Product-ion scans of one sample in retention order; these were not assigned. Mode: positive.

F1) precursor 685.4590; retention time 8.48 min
199.185 <999>
86.101 <883>
227.182 <710>
328.199 <492>
201.128 <449>
245.187 <344>
282.189 <286>
185.173 <221>
229.125 <213>
187.120 <208>
132.105 <178>
329.207 <161>
145.042 <156>
419.218 <156>
183.116 <133>
267.247 <133>
482.350 <133>
200.190 <128>
72.084 <125>
197.125 <125>
343.214 <125>
394.098 <125>

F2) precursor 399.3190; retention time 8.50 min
399.319 <999>
335.380 <104>
84.049 <84>
74.067 <75>
102.052 <59>
374.182 <43>
130.051 <36>
226.902 <34>
79.059 <27>
100.086 <26>
102.065 <26>
108.047 <26>
144.070 <26>
260.934 <26>
264.269 <24>
83.093 <23>
120.068 <23>
192.112 <23>
281.072 <23>
93.074 <22>
128.121 <22>
204.094 <22>

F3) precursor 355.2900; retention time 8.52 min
120.068 <999>
102.059 <812>
74.062 <530>
355.286 <528>
84.051 <342>
79.052 <189>
56.053 <155>
97.109 <135>
111.066 <105>
69.081 <99>
123.123 <99>
147.130 <77>
165.885 <75>
61.014 <72>
100.047 <68>
83.999 <66>
97.048 <60>
120.096 <60>
71.090 <58>
77.013 <58>
103.046 <56>
137.068 <56>

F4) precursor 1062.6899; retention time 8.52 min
1062.691 <999>
818.505 <190>
707.443 <145>
949.598 <101>
950.609 <86>
594.362 <71>
819.514 <63>
708.452 <56>
836.517 <45>
746.524 <38>
463.259 <30>
675.482 <28>
481.282 <27>
878.516 <26>
837.520 <23>
1017.697 <16>
676.489 <16>
720.506 <15>
703.477 <14>
481.243 <13>
391.276 <12>
747.540 <11>

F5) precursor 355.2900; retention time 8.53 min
74.063 <999>
102.059 <879>
120.072 <392>
95.091 <313>
109.107 <206>
84.048 <170>
210.933 <147>
71.089 <125>
164.875 <118>
81.076 <116>
182.101 <113>
91.953 <111>
99.067 <104>
75.036 <95>
209.879 <91>
56.054 <82>
85.103 <82>
121.106 <70>
125.083 <63>
247.070 <63>
93.075 <61>
97.046 <59>

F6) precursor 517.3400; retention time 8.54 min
517.341 <999>
473.339 <533>
86.101 <414>
159.132 <188>
487.321 <188>
251.045 <161>
209.193 <145>
356.254 <131>
102.062 <107>
227.181 <102>
197.140 <91>
356.236 <88>
201.126 <86>
476.801 <86>
199.191 <84>
485.305 <84>
328.256 <82>
490.361 <74>
375.295 <61>
137.999 <58>
143.124 <58>
254.242 <58>

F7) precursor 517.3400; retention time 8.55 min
517.346 <999>
487.331 <154>
457.821 <135>
86.103 <118>
201.132 <115>
196.157 <52>
102.056 <50>
84.050 <49>
378.256 <46>
421.266 <40>
223.955 <39>
314.917 <38>
473.327 <37>
476.385 <36>
485.331 <34>
362.249 <32>
229.130 <31>
184.100 <30>
310.245 <30>
142.080 <28>
485.308 <28>
213.093 <27>

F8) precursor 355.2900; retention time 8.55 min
74.063 <999>
120.070 <809>
102.058 <707>
116.059 <259>
99.065 <226>
127.113 <183>
84.049 <181>
91.055 <100>
100.064 <100>
137.102 <98>
67.055 <89>
190.050 <83>
102.108 <81>
209.870 <72>
89.043 <70>
97.052 <70>
111.082 <70>
169.982 <70>
113.079 <68>
82.071 <66>
109.110 <66>
97.107 <62>

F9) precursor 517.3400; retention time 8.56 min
517.342 <999>
487.337 <113>
201.128 <97>
485.316 <93>
361.223 <90>
133.027 <72>
254.135 <68>
248.096 <65>
475.812 <58>
388.689 <50>
147.041 <47>
364.979 <45>
406.106 <40>
254.110 <39>
148.054 <36>
301.984 <36>
433.262 <35>
370.143 <34>
377.252 <32>
291.265 <31>
195.148 <30>
443.346 <30>

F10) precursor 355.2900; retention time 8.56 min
120.069 <999>
74.064 <907>
102.057 <724>
95.087 <463>
97.103 <273>
81.072 <186>
67.055 <139>
93.075 <139>
85.052 <127>
134.111 <125>
355.292 <117>
97.049 <108>
71.088 <101>
104.068 <101>
91.051 <82>
80.063 <78>
138.102 <73>
65.040 <71>
83.088 <68>
94.077 <66>
77.005 <63>
77.011 <63>

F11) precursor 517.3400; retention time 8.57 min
517.342 <999>
86.100 <416>
487.330 <309>
443.347 <154>
98.988 <128>
406.136 <120>
375.264 <118>
84.048 <107>
188.127 <84>
485.326 <80>
147.046 <76>
129.072 <73>
459.801 <73>
254.137 <69>
253.127 <66>
199.184 <63>
223.186 <61>
183.125 <58>
375.289 <57>
361.218 <56>
201.135 <55>
473.348 <54>

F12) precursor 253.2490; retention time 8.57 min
98.064 <999>
69.076 <223>
128.066 <120>
99.067 <101>
151.117 <76>
70.065 <57>
227.158 <55>
216.960 <54>
169.112 <49>
70.033 <47>
94.061 <47>
116.991 <47>
117.074 <47>
192.098 <46>
88.081 <42>
202.926 <42>
88.026 <41>
143.087 <37>
165.077 <36>

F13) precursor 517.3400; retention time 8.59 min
517.340 <999>
86.102 <569>
201.128 <380>
102.058 <257>
487.320 <253>
213.165 <251>
473.343 <245>
254.133 <196>
223.181 <137>
95.085 <127>
137.130 <123>
128.117 <113>
443.333 <106>
392.121 <104>
361.218 <100>
439.285 <99>
227.177 <83>
197.131 <76>
469.311 <75>
199.192 <66>
245.191 <65>
72.085 <63>

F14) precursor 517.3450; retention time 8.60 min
517.344 <999>
353.215 <184>
473.347 <178>
223.177 <172>
487.328 <157>
254.137 <151>
185.178 <139>
485.308 <124>
201.128 <118>
199.186 <95>
183.122 <92>
154.161 <75>
352.226 <65>
433.127 <63>
324.220 <62>
441.275 <62>
132.108 <60>
458.860 <60>
229.128 <57>
215.108 <55>
157.109 <53>
161.059 <51>

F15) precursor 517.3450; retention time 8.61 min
517.344 <999>
86.102 <605>
444.334 <271>
201.132 <158>
473.358 <146>
487.332 <102>
72.084 <95>
223.172 <91>
93.071 <86>
197.125 <85>
102.054 <82>
183.123 <76>
169.104 <73>
227.188 <67>
485.307 <67>
185.168 <57>
474.342 <54>
320.007 <53>
476.813 <50>
84.047 <48>
224.183 <46>
226.170 <43>

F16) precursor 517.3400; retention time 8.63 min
517.338 <999>
201.131 <229>
415.114 <130>
352.221 <121>
358.716 <108>
487.331 <88>
474.355 <83>
213.167 <82>
473.358 <82>
199.189 <80>
197.132 <69>
375.280 <64>
184.108 <62>
187.114 <62>
359.300 <61>
112.085 <58>
183.120 <58>
170.112 <57>
408.252 <56>
132.107 <55>
185.179 <53>
208.084 <53>

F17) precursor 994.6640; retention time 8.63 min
227.183 <999>
310.210 <759>
328.217 <573>
441.312 <573>
199.185 <553>
441.280 <538>
685.452 <458>
229.123 <418>
86.099 <400>
554.387 <397>
423.285 <370>
328.185 <352>
342.211 <319>
201.129 <289>
536.383 <270>
328.198 <254>
329.280 <234>
295.248 <199>
395.275 <187>
282.215 <185>
509.360 <185>
377.298 <169>

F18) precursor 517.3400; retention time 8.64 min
517.347 <999>
86.099 <346>
487.324 <281>
201.127 <235>
251.050 <160>
102.063 <132>
84.044 <125>
137.133 <108>
200.143 <103>
170.103 <91>
199.185 <89>
223.171 <89>
305.237 <88>
457.785 <86>
171.124 <85>
268.252 <76>
187.145 <64>
81.073 <61>
476.819 <58>
87.059 <51>
187.076 <51>
485.312 <48>

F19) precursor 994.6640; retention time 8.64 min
199.186 <999>
328.208 <843>
310.207 <800>
441.284 <730>
227.184 <727>
395.270 <663>
342.211 <633>
86.099 <463>
554.392 <411>
229.124 <408>
441.310 <398>
686.471 <381>
201.129 <379>
423.296 <357>
685.466 <329>
536.390 <289>
525.308 <263>
84.046 <257>
245.183 <239>
622.459 <235>
442.285 <229>
443.244 <218>

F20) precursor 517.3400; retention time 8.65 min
517.343 <999>
201.128 <154>
473.337 <127>
199.185 <124>
223.175 <108>
458.793 <84>
307.123 <76>
394.310 <71>
177.170 <64>
254.136 <60>
252.056 <58>
154.165 <55>
200.173 <55>
141.107 <54>
168.098 <51>
375.276 <40>
431.221 <40>
352.231 <38>
474.354 <38>
195.181 <37>
361.677 <37>
468.315 <37>

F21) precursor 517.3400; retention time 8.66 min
517.342 <999>
86.102 <701>
487.325 <236>
148.054 <174>
183.121 <120>
485.306 <118>
225.192 <116>
488.320 <116>
227.186 <114>
337.175 <105>
438.259 <103>
473.359 <99>
406.311 <86>
130.054 <79>
153.128 <79>
197.141 <79>
267.236 <77>
370.054 <75>
252.056 <73>
185.170 <71>
132.102 <67>
131.087 <64>

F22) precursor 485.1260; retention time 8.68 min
485.125 <999>
227.961 <159>
149.102 <124>
155.002 <118>
133.100 <94>
167.957 <88>
254.122 <86>
107.081 <78>
439.302 <76>
171.077 <70>
228.113 <70>
297.925 <70>
400.849 <70>
179.100 <68>
91.057 <56>
227.979 <56>
407.786 <54>
122.934 <52>
262.180 <52>
295.124 <52>
109.108 <50>
219.178 <50>

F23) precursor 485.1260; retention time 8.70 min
485.127 <999>
390.450 <38>
91.056 <35>
83.055 <27>
219.177 <24>
133.106 <20>
448.172 <19>
224.194 <16>
241.985 <15>
314.143 <15>
132.052 <14>
280.222 <14>
306.110 <14>
186.042 <12>
211.026 <12>
360.932 <12>
392.112 <11>
410.773 <11>
155.094 <11>
145.113 <10>
147.086 <10>
241.201 <10>

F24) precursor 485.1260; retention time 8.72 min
485.124 <999>
392.098 <15>
309.969 <13>
283.064 <11>
340.168 <11>
155.129 <9>
429.327 <8>
473.657 <8>
219.187 <8>
391.096 <8>
220.176 <8>
319.130 <8>
171.126 <7>
208.040 <7>
135.117 <7>
176.104 <7>
187.115 <7>
254.011 <7>
269.926 <7>
347.792 <7>
131.092 <7>
157.098 <7>

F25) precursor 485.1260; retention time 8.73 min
485.125 <999>
400.050 <48>
328.191 <34>
91.057 <22>
133.102 <22>
210.038 <16>
429.319 <16>
105.077 <15>
212.014 <14>
341.027 <14>
284.105 <12>
357.113 <12>
136.066 <11>
153.173 <11>
363.206 <11>
430.079 <11>
356.130 <11>
98.013 <10>
197.132 <10>
141.153 <10>
199.181 <10>
203.150 <10>

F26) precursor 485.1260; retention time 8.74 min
485.123 <999>
91.058 <67>
370.046 <51>
86.098 <38>
166.976 <30>
342.217 <28>
104.065 <24>
445.246 <24>
283.213 <23>
363.250 <23>
442.304 <22>
142.939 <20>
213.167 <20>
142.072 <19>
79.059 <18>
133.110 <18>
137.098 <18>
199.182 <18>
306.104 <18>
148.035 <17>
250.263 <17>
70.035 <16>

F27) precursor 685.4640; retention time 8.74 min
199.188 <999>
227.184 <944>
86.101 <715>
201.130 <406>
328.193 <391>
215.110 <204>
442.291 <154>
185.169 <146>
314.233 <144>
229.131 <138>
245.196 <105>
629.432 <104>
154.159 <102>
169.105 <93>
326.257 <82>
441.264 <77>
572.384 <77>
327.261 <71>
239.092 <66>
423.379 <64>
143.124 <63>
107.090 <62>

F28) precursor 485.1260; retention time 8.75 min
485.126 <999>
246.108 <78>
303.155 <74>
172.187 <72>
91.061 <69>
201.128 <48>
293.094 <47>
310.204 <44>
185.173 <41>
134.040 <28>
478.069 <27>
209.040 <26>
199.186 <25>
219.180 <23>
141.109 <22>
188.123 <22>
281.298 <22>
419.135 <22>
289.293 <21>
169.103 <20>
416.845 <20>
432.090 <20>

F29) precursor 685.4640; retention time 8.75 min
199.188 <999>
201.127 <845>
227.184 <630>
86.101 <522>
229.127 <283>
183.119 <232>
328.190 <226>
200.182 <197>
185.168 <192>
326.249 <173>
245.193 <168>
441.280 <115>
423.249 <104>
87.107 <90>
256.178 <89>
132.112 <83>
326.266 <76>
72.084 <72>
282.184 <72>
195.121 <70>
469.031 <66>
329.217 <63>

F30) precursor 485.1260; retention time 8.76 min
485.124 <999>
91.054 <824>
133.109 <342>
86.099 <238>
213.170 <174>
105.073 <165>
109.060 <143>
253.237 <131>
200.193 <127>
201.132 <113>
283.067 <93>
168.984 <82>
407.290 <82>
183.112 <79>
154.168 <72>
164.145 <72>
102.062 <70>
167.086 <70>
134.111 <68>
247.088 <68>
282.212 <63>
92.058 <61>

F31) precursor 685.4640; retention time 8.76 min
199.186 <999>
86.100 <763>
201.129 <636>
227.181 <535>
328.200 <532>
229.129 <365>
342.220 <220>
185.173 <163>
213.169 <159>
406.116 <135>
215.109 <109>
200.188 <107>
296.205 <100>
240.229 <89>
448.124 <89>
228.181 <87>
267.249 <81>
330.200 <77>
299.193 <76>
340.270 <74>
395.274 <68>
154.165 <65>

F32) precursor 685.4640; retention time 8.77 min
199.187 <999>
227.182 <701>
86.101 <668>
201.128 <432>
229.125 <308>
185.170 <233>
328.194 <217>
215.107 <176>
342.210 <166>
213.166 <148>
296.205 <145>
200.188 <140>
228.184 <127>
267.246 <104>
467.131 <96>
154.163 <91>
202.134 <82>
72.084 <72>
441.283 <71>
183.117 <67>
329.201 <65>
229.138 <64>

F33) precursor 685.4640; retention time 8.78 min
199.188 <999>
227.181 <683>
86.100 <585>
201.131 <517>
328.196 <193>
267.248 <187>
185.171 <187>
229.127 <164>
213.165 <162>
245.190 <155>
183.121 <145>
441.287 <143>
200.191 <139>
202.133 <118>
342.221 <109>
215.108 <99>
138.092 <83>
156.108 <80>
154.159 <72>
395.272 <72>
228.187 <70>
314.210 <65>

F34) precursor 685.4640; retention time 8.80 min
199.186 <999>
227.183 <624>
86.101 <398>
201.129 <240>
245.194 <139>
213.168 <130>
187.113 <113>
342.227 <109>
229.123 <107>
267.251 <107>
154.164 <100>
72.085 <89>
295.251 <85>
240.239 <79>
396.260 <76>
227.268 <71>
87.102 <68>
228.180 <62>
406.105 <62>
296.201 <61>
397.439 <52>
328.201 <51>

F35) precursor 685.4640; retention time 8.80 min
199.188 <999>
227.184 <789>
86.101 <681>
201.132 <521>
328.187 <274>
229.128 <232>
267.254 <182>
342.214 <181>
200.195 <157>
296.208 <155>
395.270 <146>
202.133 <122>
185.171 <121>
187.115 <114>
183.119 <91>
328.202 <89>
228.186 <89>
442.286 <85>
197.967 <82>
392.108 <80>
406.119 <80>
154.167 <80>

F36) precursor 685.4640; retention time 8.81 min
199.188 <999>
227.181 <747>
201.129 <597>
86.099 <266>
86.108 <266>
406.115 <264>
183.147 <239>
183.118 <207>
267.254 <197>
328.197 <164>
187.111 <157>
250.156 <152>
87.100 <137>
228.186 <135>
229.123 <128>
342.237 <126>
185.174 <123>
185.163 <104>
441.276 <98>
444.846 <94>
395.255 <92>
185.182 <84>

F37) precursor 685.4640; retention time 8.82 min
201.129 <999>
199.187 <985>
227.183 <559>
86.102 <551>
406.120 <362>
185.168 <184>
342.207 <165>
200.187 <163>
328.197 <140>
448.129 <129>
388.113 <117>
228.183 <108>
215.108 <105>
409.294 <101>
245.187 <99>
282.285 <97>
364.095 <97>
183.120 <94>
155.121 <90>
184.119 <90>
588.092 <87>
360.225 <80>

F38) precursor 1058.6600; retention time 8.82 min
1058.661 <999>
707.436 <60>
814.477 <46>
742.488 <28>
945.582 <26>
946.582 <24>
832.483 <17>
815.480 <16>
594.362 <13>
463.267 <12>
708.457 <10>
987.670 <9>
986.630 <8>
481.277 <7>
1030.666 <7>
671.451 <6>
833.486 <6>
986.697 <6>
708.036 <5>
718.465 <5>

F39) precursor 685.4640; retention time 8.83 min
199.189 <999>
227.180 <757>
86.100 <460>
201.131 <320>
406.119 <254>
342.213 <218>
328.196 <193>
154.162 <165>
499.182 <158>
228.195 <152>
228.147 <130>
185.164 <122>
72.083 <90>
253.242 <86>
247.144 <80>
329.200 <78>
357.146 <78>
202.133 <77>
89.028 <75>
215.115 <74>
395.271 <74>
461.117 <74>

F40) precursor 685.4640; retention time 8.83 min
406.112 <999>
227.183 <803>
86.101 <640>
199.189 <459>
328.197 <269>
267.251 <229>
296.207 <218>
239.268 <203>
126.054 <196>
245.192 <186>
407.138 <173>
72.084 <168>
229.181 <163>
185.164 <128>
526.170 <120>
322.244 <113>
552.314 <100>
342.206 <98>
187.116 <90>
200.159 <90>
336.134 <88>
193.138 <85>

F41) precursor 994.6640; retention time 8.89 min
328.211 <999>
441.298 <932>
310.211 <648>
227.183 <570>
199.188 <492>
423.296 <425>
342.212 <338>
86.100 <332>
554.386 <304>
442.314 <262>
201.130 <242>
311.208 <223>
526.388 <208>
229.125 <192>
685.465 <187>
395.267 <184>
282.213 <167>
329.287 <135>
285.149 <135>
185.172 <134>
228.185 <129>
245.193 <127>

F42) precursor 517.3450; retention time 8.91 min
517.343 <999>
201.128 <559>
487.332 <391>
481.184 <349>
83.054 <300>
443.347 <265>
86.100 <250>
475.351 <250>
84.054 <151>
177.979 <139>
363.178 <136>
474.356 <129>
507.177 <116>
362.237 <109>
375.278 <94>
87.050 <82>
115.060 <79>
188.162 <79>
187.112 <77>
411.293 <77>
419.786 <74>
473.349 <74>

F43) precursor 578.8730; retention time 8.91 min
391.279 <999>
320.235 <398>
481.280 <383>
339.230 <337>
463.264 <290>
267.178 <140>
563.324 <115>
375.279 <111>
320.253 <84>
576.408 <82>
365.238 <69>
321.245 <62>
351.190 <58>
350.240 <56>
366.256 <56>
154.087 <54>
349.236 <49>
283.145 <47>
365.259 <43>
469.178 <42>
434.905 <39>
483.291 <39>

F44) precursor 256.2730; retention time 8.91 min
88.080 <999>
93.076 <293>
102.095 <199>
97.105 <184>
83.091 <151>
71.054 <137>
130.127 <123>
74.065 <120>
116.110 <112>
138.957 <101>
157.102 <88>
97.067 <79>
202.914 <66>
86.061 <61>
99.086 <57>
156.967 <57>
176.977 <57>
79.056 <55>
213.142 <55>
141.072 <52>
104.018 <50>
140.145 <50>

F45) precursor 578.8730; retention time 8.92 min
391.278 <999>
320.241 <332>
481.279 <270>
463.260 <264>
392.283 <148>
491.300 <145>
267.174 <140>
576.403 <123>
463.319 <119>
378.239 <118>
339.234 <111>
365.261 <105>
368.185 <90>
375.288 <86>
481.252 <85>
321.249 <79>
366.242 <70>
239.157 <62>
357.284 <62>
347.249 <57>
464.270 <57>
279.143 <52>

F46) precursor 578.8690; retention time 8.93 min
391.279 <999>
320.236 <626>
365.259 <520>
481.276 <457>
463.265 <370>
392.279 <233>
491.291 <182>
267.174 <161>
378.232 <154>
375.286 <125>
482.286 <116>
154.092 <112>
340.241 <110>
156.033 <100>
339.228 <98>
347.248 <96>
350.245 <91>
544.325 <90>
382.214 <83>
102.061 <72>
368.186 <72>
576.430 <69>

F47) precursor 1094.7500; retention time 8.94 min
356.253 <999>
469.338 <757>
441.283 <484>
582.427 <218>
227.181 <175>
328.196 <161>
357.257 <156>
470.342 <147>
199.186 <125>
186.152 <120>
1094.763 <113>
86.101 <98>
681.495 <90>
442.277 <81>
451.329 <79>
328.257 <75>
583.427 <70>
342.216 <55>
213.164 <52>
414.273 <49>
201.131 <45>
338.248 <41>

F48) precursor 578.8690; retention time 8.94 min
391.275 <999>
320.238 <423>
463.272 <341>
392.280 <289>
481.274 <230>
339.230 <160>
267.176 <114>
365.268 <112>
378.240 <98>
492.298 <90>
464.265 <85>
348.228 <76>
366.248 <67>
368.187 <64>
375.428 <63>
576.410 <61>
330.232 <59>
350.250 <57>
211.196 <53>
321.239 <53>
193.149 <52>
221.172 <51>

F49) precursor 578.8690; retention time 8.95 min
391.273 <999>
320.237 <672>
463.267 <517>
365.258 <238>
481.282 <230>
391.294 <204>
378.234 <160>
347.251 <150>
339.240 <141>
274.130 <130>
86.098 <125>
553.327 <92>
392.262 <83>
340.243 <81>
420.217 <80>
491.313 <75>
466.268 <60>
463.343 <60>
153.108 <59>
337.219 <58>
331.223 <57>
392.290 <57>

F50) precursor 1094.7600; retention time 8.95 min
356.253 <999>
469.339 <866>
441.281 <396>
227.182 <236>
582.426 <214>
328.197 <199>
357.258 <148>
470.341 <142>
681.493 <130>
199.185 <124>
583.427 <121>
1094.772 <94>
451.332 <92>
564.410 <85>
186.155 <85>
442.293 <70>
338.241 <67>
328.255 <58>
682.499 <55>
342.210 <54>
86.099 <53>
201.131 <52>

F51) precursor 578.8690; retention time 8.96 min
391.275 <999>
320.238 <875>
481.277 <490>
463.272 <424>
375.281 <236>
392.287 <226>
463.237 <220>
365.259 <209>
576.408 <187>
562.332 <175>
339.234 <156>
366.249 <147>
379.239 <139>
321.239 <135>
374.235 <133>
464.257 <116>
463.316 <114>
433.271 <94>
186.082 <90>
574.180 <90>
266.183 <89>
509.345 <84>

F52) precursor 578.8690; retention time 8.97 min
391.279 <999>
320.238 <275>
392.292 <248>
436.267 <227>
339.228 <220>
576.414 <212>
107.046 <158>
562.341 <158>
463.275 <140>
368.187 <139>
102.062 <132>
321.184 <127>
278.193 <121>
482.286 <117>
378.174 <104>
481.266 <101>
463.319 <86>
452.243 <85>
496.860 <85>
321.248 <81>
378.237 <81>
465.180 <62>

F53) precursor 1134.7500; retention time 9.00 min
1134.753 <999>
818.504 <201>
779.506 <150>
819.507 <57>
463.262 <41>
746.518 <40>
1062.694 <28>
675.479 <25>
780.506 <24>
707.443 <23>
778.452 <23>
747.547 <17>
820.516 <16>
391.275 <16>
720.503 <15>
1063.700 <15>
507.944 <14>
777.495 <14>
778.482 <11>
950.556 <10>
1063.664 <9>
1117.744 <8>

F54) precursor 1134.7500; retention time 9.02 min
1134.748 <999>
818.505 <213>
779.505 <162>
819.525 <67>
746.521 <54>
1062.695 <43>
463.268 <33>
747.512 <31>
707.444 <30>
778.490 <27>
780.492 <27>
391.272 <20>
789.867 <20>
481.269 <18>
950.557 <15>
777.487 <14>
490.303 <13>
780.540 <13>
1132.766 <13>
1063.707 <13>
746.554 <12>
780.518 <12>

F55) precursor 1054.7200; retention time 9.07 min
370.268 <999>
483.355 <484>
227.183 <193>
441.282 <179>
371.270 <151>
199.187 <110>
596.443 <103>
484.359 <100>
328.196 <96>
342.275 <92>
685.457 <86>
229.122 <70>
352.259 <59>
442.285 <47>
240.239 <47>
86.100 <46>
201.130 <45>
245.192 <45>
342.210 <44>
597.443 <31>

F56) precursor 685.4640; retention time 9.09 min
86.101 <999>
199.188 <874>
201.133 <593>
227.182 <341>
554.354 <335>
229.127 <331>
183.118 <178>
202.136 <150>
222.099 <146>
342.223 <119>
328.206 <117>
349.113 <117>
297.208 <108>
441.289 <98>
87.103 <91>
297.191 <85>
228.183 <83>
395.461 <83>
395.280 <78>
245.187 <76>
282.183 <74>
418.121 <72>

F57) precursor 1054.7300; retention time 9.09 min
370.268 <999>
483.354 <469>
441.284 <171>
227.183 <143>
371.271 <121>
199.187 <117>
596.442 <115>
484.358 <91>
328.196 <80>
685.470 <77>
342.274 <76>
86.101 <70>
240.240 <54>
352.258 <43>
245.193 <40>
229.123 <34>
326.256 <33>

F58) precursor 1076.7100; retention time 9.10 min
1076.708 <999>
707.447 <177>
832.520 <167>
963.620 <124>
833.521 <57>
964.624 <57>
594.359 <54>
760.537 <46>
850.531 <34>
708.440 <33>
463.265 <25>
481.271 <16>
851.534 <14>
391.283 <12>
709.449 <11>
595.364 <9>
1058.679 <8>
965.608 <8>
761.535 <7>
689.497 <6>
878.493 <6>
464.266 <6>

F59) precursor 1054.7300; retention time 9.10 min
370.268 <999>
483.355 <519>
441.282 <195>
227.182 <158>
371.271 <119>
199.187 <90>
685.464 <79>
596.440 <79>
484.361 <74>
342.271 <70>
328.195 <70>
86.101 <63>
201.129 <59>
342.211 <44>
229.128 <43>
442.283 <37>
245.193 <36>
240.238 <36>
352.255 <34>

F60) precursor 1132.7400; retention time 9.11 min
1132.737 <999>
818.507 <209>
777.489 <174>
819.510 <62>
746.519 <52>
778.495 <52>
463.265 <34>
391.279 <17>
337.216 <13>
948.541 <12>
747.522 <11>
949.524 <9>
675.486 <9>
820.519 <9>
464.268 <9>
720.489 <7>
